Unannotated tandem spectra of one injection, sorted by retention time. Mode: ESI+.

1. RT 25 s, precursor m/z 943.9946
#m/z	INTENSITY %
176.065	11.6
196.859	5.9
210.055	6.0
211.054	15.6
220.042	7.8
226.044	19.2
227.048	10.5
233.084	6.3
290.100	6.4
304.159	17.8
332.168	5.9
495.963	6.4
562.114	9.1
566.752	5.7
738.781	6.3
798.546	8.1
837.321	8.4
845.472	8.7
845.792	8.5
862.558	11.1
872.099	9.2
943.995	100.0

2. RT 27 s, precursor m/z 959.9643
#m/z	INTENSITY %
132.105	6.5
154.085	7.1
176.071	13.1
210.051	6.9
226.032	6.0
226.068	5.1
250.109	6.7
251.041	7.5
267.062	7.1
304.159	6.8
338.080	8.8
466.037	6.8
572.651	5.3
576.260	6.7
669.098	6.9
711.250	7.6
825.720	5.4
827.957	8.2
841.820	9.0
927.558	11.1
958.015	7.2
959.969	100.0

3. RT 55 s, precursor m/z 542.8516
#m/z	INTENSITY %
166.026	8.9
339.982	9.0
392.839	20.6
428.849	37.6
429.849	10.8
432.845	11.2
446.860	18.7
451.491	9.8
453.951	11.1
464.870	21.3
466.870	11.2
480.481	18.5
480.998	10.5
482.894	15.9
484.435	8.9
484.798	9.1
489.485	17.2
498.491	100.0
507.497	68.2
507.995	11.8
508.669	9.1
512.007	10.0

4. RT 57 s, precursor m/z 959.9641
#m/z	INTENSITY %
255.136	3.1
463.923	3.1
514.417	3.4
687.365	3.3
858.591	2.1
922.000	3.5
941.517	2.3
957.953	3.4
958.011	2.1
959.967	100.0

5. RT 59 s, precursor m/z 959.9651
#m/z	INTENSITY %
453.373	3.0
774.186	2.9
787.802	3.0
807.611	2.1
940.972	2.3
957.999	3.9
959.968	100.0

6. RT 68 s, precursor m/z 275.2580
#m/z	INTENSITY %
134.942	33.4
140.914	10.1
152.952	11.2
162.941	13.6
170.960	17.8
180.946	23.9
185.129	10.3
194.911	11.7
198.929	44.3
198.958	14.0
199.933	11.7
202.902	10.3
216.940	56.7
217.940	17.0
230.929	15.0
234.952	100.0
235.950	28.8
248.943	18.0
252.965	36.5
257.966	32.4
259.962	12.1
269.917	13.5

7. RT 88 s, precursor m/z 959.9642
#m/z	INTENSITY %
807.975	2.7
837.573	2.6
950.021	1.7
957.977	3.0
959.967	100.0

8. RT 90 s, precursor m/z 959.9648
#m/z	INTENSITY %
132.906	2.0
273.138	3.4
326.171	2.5
600.694	3.5
785.661	3.0
800.220	3.2
841.301	3.2
869.081	3.0
941.024	2.7
959.967	100.0

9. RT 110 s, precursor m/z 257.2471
#m/z	INTENSITY %
97.955	11.5
115.970	10.4
133.981	10.2
140.916	16.4
158.928	29.6
198.926	39.2
199.921	16.1
200.929	10.9
201.922	11.3
212.919	13.2
216.940	44.1
218.938	11.3
219.940	10.2
230.929	16.6
234.951	100.0
235.947	11.1
236.955	22.4
240.928	13.1
248.939	11.8
252.955	14.4
253.947	10.8
257.248	21.3

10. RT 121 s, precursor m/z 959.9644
#m/z	INTENSITY %
451.487	2.9
689.640	4.6
734.120	2.8
840.608	3.3
879.585	2.4
884.391	3.1
959.964	100.0

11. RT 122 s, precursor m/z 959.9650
#m/z	INTENSITY %
480.983	2.6
657.967	3.1
789.984	1.6
941.482	2.4
957.993	3.9
959.964	100.0

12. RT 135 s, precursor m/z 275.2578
#m/z	INTENSITY %
134.941	24.0
152.952	10.1
158.925	12.6
162.938	13.2
180.948	18.9
198.932	32.2
198.961	14.4
216.942	48.7
217.935	15.0
218.941	15.5
230.940	13.3
232.927	9.7
234.952	100.0
235.950	8.2
236.946	35.8
239.914	10.7
248.937	16.4
252.962	22.7
254.972	10.2
257.966	12.5
259.957	8.2
272.927	12.0

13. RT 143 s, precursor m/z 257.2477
#m/z	INTENSITY %
115.969	17.1
133.978	34.8
158.930	33.7
172.965	15.0
176.934	12.4
194.909	15.1
198.928	37.1
200.931	13.5
203.940	12.4
212.920	15.1
214.912	15.0
216.938	67.8
230.929	22.0
232.927	13.0
234.950	100.0
235.951	21.6
236.947	36.1
241.939	13.1
248.938	12.4
252.955	16.8
254.953	26.6
257.245	29.9

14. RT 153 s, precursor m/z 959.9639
#m/z	INTENSITY %
737.108	3.0
769.352	3.1
885.622	2.9
947.353	3.1
957.982	3.0
959.964	100.0

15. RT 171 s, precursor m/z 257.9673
#m/z	INTENSITY %
115.970	16.4
120.081	12.0
124.972	12.9
129.103	14.8
133.978	19.7
142.985	16.8
158.927	12.1
172.965	12.8
176.939	11.7
198.930	54.8
199.928	14.8
212.920	29.3
214.919	11.6
216.941	65.3
231.932	12.6
232.928	13.6
234.952	100.0
235.951	16.0
236.950	16.7
248.942	13.3
250.941	12.9
252.955	17.5

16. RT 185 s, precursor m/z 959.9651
#m/z	INTENSITY %
332.169	8.0
591.454	7.8
882.505	8.0
909.044	7.4
957.989	5.4
959.959	100.0

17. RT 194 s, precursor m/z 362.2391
#m/z	INTENSITY %
116.073	28.1
120.081	10.7
132.102	7.7
172.112	14.6
185.162	14.5
201.129	11.4
213.161	16.0
214.161	8.2
215.139	9.4
217.135	21.1
219.146	9.9
229.119	20.5
243.136	21.3
245.132	20.4
247.144	16.3
248.942	7.8
249.125	12.8
261.146	10.2
263.141	7.8
329.895	8.3
360.204	11.0
362.240	100.0

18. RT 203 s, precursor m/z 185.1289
#m/z	INTENSITY %
88.951	13.9
97.960	19.0
98.961	13.7
104.963	10.7
106.963	51.2
115.969	27.5
120.952	8.6
124.974	50.2
133.980	100.0
134.945	22.9
134.979	17.3
138.962	23.4
141.957	9.6
142.982	20.0
143.944	9.1
143.963	11.6
152.953	15.8
153.964	12.6
156.976	17.1
163.959	17.9
172.974	12.7
183.090	13.4

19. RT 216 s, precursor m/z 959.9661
#m/z	INTENSITY %
213.179	6.4
387.186	4.8
472.234	6.6
633.838	6.6
649.940	6.4
669.565	6.5
717.042	8.0
784.912	6.6
831.596	6.7
840.042	7.5
862.403	6.9
884.632	7.0
950.022	6.9
956.465	4.6
959.965	100.0

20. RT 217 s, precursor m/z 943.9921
#m/z	INTENSITY %
128.067	3.4
136.074	6.6
143.120	3.6
187.094	4.0
201.118	4.5
215.135	10.1
221.153	4.9
243.125	3.5
251.031	4.5
430.226	5.6
449.165	5.2
478.291	4.5
485.245	3.4
499.266	4.9
558.279	4.2
695.647	4.7
831.861	3.9
849.754	3.4
855.194	4.6
878.454	4.9
906.072	4.5
943.991	100.0

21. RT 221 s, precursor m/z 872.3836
#m/z	INTENSITY %
136.079	11.5
159.093	15.2
808.036	8.8
821.408	7.9
839.903	8.4
843.614	13.3
843.875	10.0
846.915	7.8
859.378	8.2
860.112	10.2
862.135	8.9
864.612	11.5
865.394	15.0
865.909	8.9
866.378	7.9
868.128	9.7
868.375	17.3
868.693	11.2
869.436	8.4
870.388	12.6
870.627	20.5
872.386	100.0

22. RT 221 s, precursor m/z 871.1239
#m/z	INTENSITY %
120.081	58.5
581.293	45.3
681.230	56.6
688.068	44.7
786.405	45.3
811.181	44.7
824.058	46.5
836.588	46.5
843.623	62.3
843.681	50.3
844.137	50.9
851.156	45.3
853.370	50.3
858.355	79.2
858.623	54.7
861.124	60.4
861.621	65.4
867.733	66.0
867.917	51.6
868.614	47.2
869.380	100.0
871.136	81.2

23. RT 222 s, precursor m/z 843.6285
#m/z	INTENSITY %
129.098	5.3
136.073	7.4
159.092	8.4
258.148	4.9
718.507	5.6
769.338	5.8
803.822	5.5
810.841	5.6
811.120	5.8
811.874	6.3
815.601	5.0
831.884	5.8
832.114	7.8
832.862	11.2
836.370	4.8
836.648	5.3
836.873	5.4
838.082	5.7
838.605	5.0
839.852	5.4
841.427	5.4
843.632	100.0

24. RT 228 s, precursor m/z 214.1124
#m/z	INTENSITY %
96.997	4.8
115.005	5.1
115.054	3.8
116.929	3.4
117.072	5.6
125.984	3.5
131.085	18.2
132.088	5.0
134.942	11.6
144.096	3.3
149.093	3.8
152.953	7.9
157.032	4.0
159.117	68.7
160.121	12.2
170.963	3.5
177.127	100.0
178.130	20.7
179.131	3.7
199.042	7.2
200.049	3.2
205.105	4.2

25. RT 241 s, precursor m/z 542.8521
#m/z	INTENSITY %
410.844	12.3
428.852	10.4
429.845	8.8
433.955	7.3
446.859	13.3
448.860	7.7
451.757	6.9
461.804	5.5
464.878	6.3
466.876	7.8
474.905	5.4
480.483	7.9
480.976	9.5
488.399	6.3
489.489	10.8
498.494	100.0
498.992	19.0
500.498	11.7
507.497	39.1
507.964	6.7
508.011	6.9
508.994	7.6

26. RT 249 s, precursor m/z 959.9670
#m/z	INTENSITY %
129.101	11.1
136.076	8.6
166.087	9.2
199.184	9.0
215.139	7.4
226.113	8.5
270.132	6.9
361.166	8.3
392.174	7.0
527.598	7.3
577.220	7.7
602.303	6.9
697.259	7.5
701.371	6.9
744.078	7.6
749.959	7.4
766.976	8.7
828.160	8.3
901.146	7.1
952.138	6.8
957.991	6.7
959.965	100.0

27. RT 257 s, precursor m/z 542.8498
#m/z	INTENSITY %
150.968	11.3
168.979	10.9
332.863	11.6
350.872	18.1
392.832	27.3
393.827	13.0
410.846	34.7
428.852	39.9
429.851	13.4
433.934	10.5
446.864	24.3
451.488	14.0
464.873	19.7
480.479	21.9
489.489	32.3
489.992	13.1
498.493	100.0
498.998	24.8
499.510	11.4
507.498	69.7
508.001	19.4
510.005	20.2

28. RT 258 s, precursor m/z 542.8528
#m/z	INTENSITY %
150.965	8.8
332.877	8.4
368.885	7.1
374.816	7.5
398.872	6.8
426.843	9.4
428.853	15.0
446.865	13.0
447.858	9.9
453.943	7.9
457.854	11.4
464.865	13.5
480.490	17.6
498.494	100.0
498.992	21.8
499.488	7.1
501.000	8.9
507.497	53.8
508.000	11.6
510.000	11.2
516.507	9.7
518.994	13.0

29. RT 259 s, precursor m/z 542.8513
#m/z	INTENSITY %
222.853	9.8
350.878	11.1
396.298	9.5
410.843	10.6
419.018	9.6
446.855	23.5
464.871	21.7
480.483	29.5
480.980	19.0
489.484	27.0
489.538	12.8
489.979	13.4
491.476	11.2
498.493	100.0
498.586	11.2
498.651	9.4
498.991	19.4
499.502	10.7
501.882	10.0
507.499	93.7
507.997	19.8
509.990	21.4

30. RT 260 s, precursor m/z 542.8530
#m/z	INTENSITY %
350.861	7.7
399.865	8.0
410.849	10.7
428.851	10.1
430.845	15.9
433.913	14.7
446.862	10.5
451.483	12.8
464.871	22.1
480.483	16.4
480.981	7.8
482.874	9.4
489.485	23.9
489.998	13.5
498.494	100.0
498.994	32.6
499.499	9.0
501.000	10.7
502.834	7.7
507.501	56.8
507.662	8.9
508.000	22.0

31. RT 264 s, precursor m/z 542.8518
#m/z	INTENSITY %
302.913	10.3
330.966	10.8
341.939	12.9
368.877	14.7
374.838	10.0
428.851	20.4
431.849	11.2
433.940	13.9
446.860	15.3
454.935	14.3
464.872	16.0
480.482	22.9
480.985	13.1
482.900	13.5
489.485	19.0
490.001	14.2
498.491	100.0
498.993	21.9
507.496	87.5
507.995	18.2
512.830	10.3
516.510	17.2

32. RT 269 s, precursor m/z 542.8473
#m/z	INTENSITY %
303.838	10.2
365.693	10.1
392.825	10.8
428.855	17.7
431.937	13.3
436.240	9.8
442.928	10.8
446.861	19.4
453.952	16.1
464.874	32.3
466.871	11.8
480.484	24.9
489.488	11.5
498.488	75.9
498.995	17.7
501.001	11.6
505.721	9.8
507.498	100.0
507.998	28.2
509.990	11.8
510.517	14.6
525.963	10.2

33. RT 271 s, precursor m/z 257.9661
#m/z	INTENSITY %
106.964	7.4
133.978	11.8
142.989	11.7
158.925	17.6
163.960	9.2
174.932	7.2
194.911	19.6
198.925	49.7
199.922	8.2
208.927	13.3
216.938	52.3
217.933	12.6
218.945	7.2
232.930	7.3
233.925	12.0
234.951	100.0
235.947	13.3
236.946	7.1
250.941	9.7
252.959	34.0
253.964	14.1
256.272	10.2

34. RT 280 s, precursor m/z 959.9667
#m/z	INTENSITY %
120.079	9.6
129.099	6.7
130.109	5.5
187.106	5.8
215.136	7.5
219.146	5.4
228.133	9.1
349.727	6.3
356.202	8.5
384.276	5.6
416.210	5.7
483.299	5.6
580.262	5.4
607.844	5.4
622.325	5.7
699.360	5.4
748.635	5.6
763.388	7.4
772.680	6.0
795.404	6.2
824.300	5.6
959.957	100.0

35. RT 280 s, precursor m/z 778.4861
#m/z	INTENSITY %
129.103	7.2
227.172	20.6
233.163	6.9
247.143	9.3
292.166	17.7
302.137	8.2
313.142	5.9
329.221	11.5
374.241	7.6
389.249	8.1
390.242	9.6
439.226	10.7
502.333	7.5
518.330	7.6
552.312	11.2
553.327	7.7
585.827	6.0
665.402	12.6
672.032	6.0
774.511	6.1
775.476	7.0
778.486	100.0

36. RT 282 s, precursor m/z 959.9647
#m/z	INTENSITY %
129.104	10.4
183.147	5.8
196.099	7.1
215.140	6.2
245.074	8.0
284.156	4.6
286.138	5.5
336.150	8.2
345.205	7.2
385.212	6.8
483.178	7.6
555.835	7.2
556.303	7.6
625.340	6.8
630.360	6.2
648.294	6.9
674.902	7.7
793.029	6.8
841.870	6.3
889.032	6.6
958.001	7.3
959.963	100.0

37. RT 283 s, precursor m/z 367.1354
#m/z	INTENSITY %
193.905	4.8
195.066	5.7
236.915	4.8
252.872	4.7
266.833	4.5
269.172	4.3
273.842	4.5
275.163	4.6
278.336	5.6
281.101	23.8
282.879	5.1
288.885	6.6
290.903	4.6
300.880	5.3
302.256	5.2
308.211	4.8
318.884	5.2
319.895	4.4
329.886	7.2
332.358	5.0
341.234	5.4
367.135	100.0

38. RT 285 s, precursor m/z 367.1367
#m/z	INTENSITY %
119.089	5.9
157.101	5.9
173.957	5.8
193.944	6.3
195.063	19.8
218.064	5.4
281.102	37.1
282.888	7.6
290.895	9.0
300.889	7.6
306.847	6.2
312.889	9.4
320.886	5.4
322.270	5.8
322.302	5.9
323.218	6.1
330.219	6.4
334.857	5.7
341.235	5.8
341.877	8.8
359.245	11.1
367.137	100.0

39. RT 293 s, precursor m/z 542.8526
#m/z	INTENSITY %
356.131	9.4
363.108	10.8
374.826	10.3
392.837	18.5
410.842	21.8
433.954	15.1
446.867	19.2
447.856	9.6
450.851	10.2
455.306	9.6
459.854	11.0
464.876	30.2
471.367	9.9
480.484	28.2
482.476	14.1
489.908	11.8
498.495	100.0
498.995	13.5
500.995	9.4
507.496	43.3
508.000	25.3
509.999	11.0

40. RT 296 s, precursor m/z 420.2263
#m/z	INTENSITY %
170.063	7.9
239.121	6.3
295.158	9.2
306.669	6.7
313.209	13.1
321.906	6.0
329.389	7.2
330.121	6.3
343.145	6.0
350.874	9.3
356.204	6.9
359.880	6.8
365.883	6.3
368.868	6.0
385.123	6.6
399.913	6.9
400.853	6.4
401.860	6.1
402.195	6.6
405.925	6.1
411.713	8.7
420.228	100.0

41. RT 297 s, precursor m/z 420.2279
#m/z	INTENSITY %
130.065	10.4
131.065	7.0
261.035	8.8
308.126	6.7
320.879	8.1
328.896	8.8
330.844	7.8
333.675	8.4
334.820	9.2
342.189	7.7
354.233	7.6
359.871	9.6
366.865	8.2
380.974	8.0
382.901	7.4
387.869	9.0
388.170	7.3
389.377	8.2
394.862	7.7
411.719	16.6
418.326	7.7
420.226	100.0

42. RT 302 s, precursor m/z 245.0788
#m/z	INTENSITY %
133.106	7.3
166.029	7.8
176.893	7.3
176.912	7.2
177.100	7.4
178.893	6.4
185.905	15.0
186.899	7.3
188.027	7.5
191.136	8.3
194.906	6.9
198.933	10.5
212.918	8.2
213.917	6.3
214.922	7.4
218.944	6.7
221.925	11.1
230.928	18.5
231.920	7.3
239.940	11.5
240.004	8.3
245.080	100.0

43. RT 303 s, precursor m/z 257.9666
#m/z	INTENSITY %
134.944	15.5
140.916	11.2
153.126	11.3
158.926	11.8
170.965	14.4
180.146	9.7
198.923	95.7
199.917	18.0
212.918	15.7
214.915	9.9
216.936	48.2
230.926	18.3
232.922	25.1
234.949	100.0
235.952	10.4
236.941	17.6
237.949	10.0
240.948	10.0
248.939	10.6
250.942	10.7
252.955	42.4
254.958	10.9

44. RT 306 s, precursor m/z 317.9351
#m/z	INTENSITY %
180.942	35.5
198.964	45.8
213.914	56.1
214.921	60.8
222.934	53.3
232.934	100.0
234.908	59.8
267.111	55.1
267.919	43.9
269.911	50.5
273.703	59.8
276.908	55.1
279.234	37.4
281.073	50.5
284.886	53.3
290.907	51.4
292.898	63.6
296.071	58.0
299.919	56.1
313.237	55.1

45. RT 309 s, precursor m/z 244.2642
#m/z	INTENSITY %
137.059	6.9
141.060	9.1
142.998	8.3
176.896	11.8
178.059	7.1
185.903	11.5
185.944	7.1
186.903	7.8
186.944	11.5
194.906	22.6
196.907	8.5
199.029	7.2
203.917	7.5
204.915	7.1
209.948	7.5
212.917	16.2
217.944	7.4
221.927	15.5
230.931	28.5
231.937	7.7
239.935	25.0
244.264	100.0

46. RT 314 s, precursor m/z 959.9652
#m/z	INTENSITY %
120.077	5.2
129.099	11.9
212.093	4.8
270.145	4.5
330.128	5.4
336.059	7.5
452.814	6.6
499.278	5.0
720.384	6.6
737.280	7.0
751.341	4.8
802.280	4.8
836.708	6.8
839.962	7.1
847.049	7.1
861.498	10.1
954.711	7.0
957.978	4.8
959.960	100.0

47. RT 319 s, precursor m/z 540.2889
#m/z	INTENSITY %
368.885	13.0
386.473	10.1
390.799	10.7
395.485	17.0
428.857	24.6
433.960	13.1
437.185	12.2
437.808	9.3
446.872	14.5
464.876	18.8
480.485	20.8
480.687	9.3
489.500	16.7
489.991	16.9
498.493	100.0
498.994	22.4
507.497	40.1
508.010	15.4
510.000	50.0
510.503	26.3
519.003	13.0
540.284	21.9

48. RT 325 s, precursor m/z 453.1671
#m/z	INTENSITY %
140.142	4.6
290.904	3.8
305.841	4.3
323.226	5.7
337.329	4.6
341.241	8.1
342.208	4.4
345.889	4.7
348.863	4.9
363.173	4.5
383.221	6.8
387.835	3.6
388.812	4.2
392.820	3.7
412.850	4.8
420.824	4.2
422.441	4.4
426.830	4.6
432.860	6.9
433.868	5.5
446.846	4.3
453.169	100.0

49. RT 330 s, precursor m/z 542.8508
#m/z	INTENSITY %
332.857	8.9
350.864	15.3
403.145	9.4
428.859	10.5
429.864	9.7
432.858	9.3
446.868	17.4
464.877	11.0
470.784	9.0
480.486	36.4
482.884	9.6
498.494	100.0
499.001	20.2
499.492	18.9
507.498	71.1
507.999	22.7
508.499	13.0
510.002	14.4
510.504	10.9
516.498	10.1
519.023	14.2
519.513	17.4

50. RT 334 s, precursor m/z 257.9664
#m/z	INTENSITY %
125.111	8.1
133.975	8.2
158.926	11.9
180.926	8.7
194.909	10.8
198.927	31.1
199.926	10.0
212.917	9.0
214.912	7.8
216.937	36.2
217.089	12.5
217.935	9.0
224.165	7.9
225.137	8.4
229.940	7.8
234.951	100.0
235.948	9.8
236.947	14.1
242.943	10.3
248.932	9.5
252.947	25.2
257.963	15.5

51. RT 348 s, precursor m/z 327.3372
#m/z	INTENSITY %
95.085	5.5
165.944	6.0
177.119	8.3
242.250	5.4
242.922	7.2
261.879	4.0
265.890	6.1
267.269	4.2
285.275	14.1
286.276	8.3
290.904	4.7
299.900	11.5
310.314	12.2
325.260	5.3
327.337	100.0

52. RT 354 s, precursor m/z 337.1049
#m/z	INTENSITY %
221.893	10.7
243.869	13.6
245.882	11.3
258.899	58.2
259.905	13.9
260.894	12.8
263.889	13.2
276.908	100.0
277.906	21.2
278.905	17.0
286.911	19.2
288.892	13.6
290.896	12.4
294.919	95.7
295.919	17.1
296.920	11.0
297.901	14.2
302.891	12.5
308.898	13.0
312.928	61.7
314.929	22.8
337.104	89.3

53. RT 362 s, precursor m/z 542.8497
#m/z	INTENSITY %
339.125	7.8
342.916	8.2
428.856	9.0
446.864	8.3
451.496	10.8
464.869	18.1
465.871	9.2
468.556	7.2
480.481	24.6
480.980	11.2
489.488	15.1
490.075	7.3
498.494	100.0
498.998	35.0
499.477	7.1
499.760	8.5
507.494	86.2
508.004	20.3
508.496	9.7
510.011	10.8
516.499	25.0
519.018	18.2

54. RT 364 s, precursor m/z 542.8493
#m/z	INTENSITY %
182.197	14.7
359.796	9.9
368.822	11.0
395.486	21.7
428.858	18.8
446.865	19.9
464.863	20.0
464.891	25.8
480.489	23.2
480.973	19.2
489.485	27.4
498.493	100.0
498.996	28.9
500.991	14.9
507.501	55.3
507.996	23.8
508.493	21.0
510.005	46.6
510.508	21.1
516.498	12.4
519.006	23.8
519.507	17.2

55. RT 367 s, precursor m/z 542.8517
#m/z	INTENSITY %
150.971	10.3
350.870	9.0
392.835	9.2
410.852	12.0
428.852	11.1
442.497	8.5
446.860	12.7
464.552	9.2
464.873	13.4
480.488	30.9
480.551	9.4
489.491	12.1
498.495	100.0
498.988	47.2
500.489	11.1
500.999	9.5
507.502	45.8
507.999	28.6
510.006	22.3
516.495	9.4
517.787	8.5
519.000	17.9

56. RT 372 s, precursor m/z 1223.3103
#m/z	INTENSITY %
58.964	3.6
240.270	4.4
284.293	25.5
285.298	4.6
286.301	3.0
302.306	100.0
303.308	35.0
304.305	5.4
877.166	3.6
950.765	3.1

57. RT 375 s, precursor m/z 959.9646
#m/z	INTENSITY %
129.095	3.1
175.084	4.6
268.143	3.1
387.457	5.9
395.480	4.6
495.586	4.6
716.596	4.7
848.065	3.4
925.367	4.6
959.963	100.0

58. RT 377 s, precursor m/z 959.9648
#m/z	INTENSITY %
184.070	4.1
187.104	5.7
224.156	4.8
387.147	3.1
424.905	6.1
778.324	4.9
856.423	6.2
958.029	3.6
959.959	100.0

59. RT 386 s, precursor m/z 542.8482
#m/z	INTENSITY %
150.968	9.5
350.877	8.2
369.141	9.4
410.840	8.2
428.850	11.7
446.859	18.3
453.954	10.3
454.924	11.7
480.480	20.6
481.485	11.4
482.843	9.4
489.491	19.5
489.994	10.0
498.493	100.0
498.988	23.4
499.511	7.9
500.993	7.6
504.369	7.8
507.498	59.9
507.993	11.4
510.002	16.6
519.007	11.7

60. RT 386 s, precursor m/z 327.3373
#m/z	INTENSITY %
157.156	7.1
214.918	6.3
233.092	6.1
241.232	7.2
256.264	5.1
257.268	5.1
258.912	7.8
284.898	6.7
285.278	10.6
286.282	11.3
289.154	60.7
289.893	7.5
290.167	4.6
291.925	7.8
297.901	7.1
307.166	17.8
310.312	46.5
325.263	12.0
327.338	100.0

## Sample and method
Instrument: maXis
Method: C18 reversed-phase UPLC, maXis Q-TOF, positive ESI
Clinical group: chronic periodontitis
Time: day 14 (visit 2)
Title: Periodontitis
Tags: periodontitis
Accession: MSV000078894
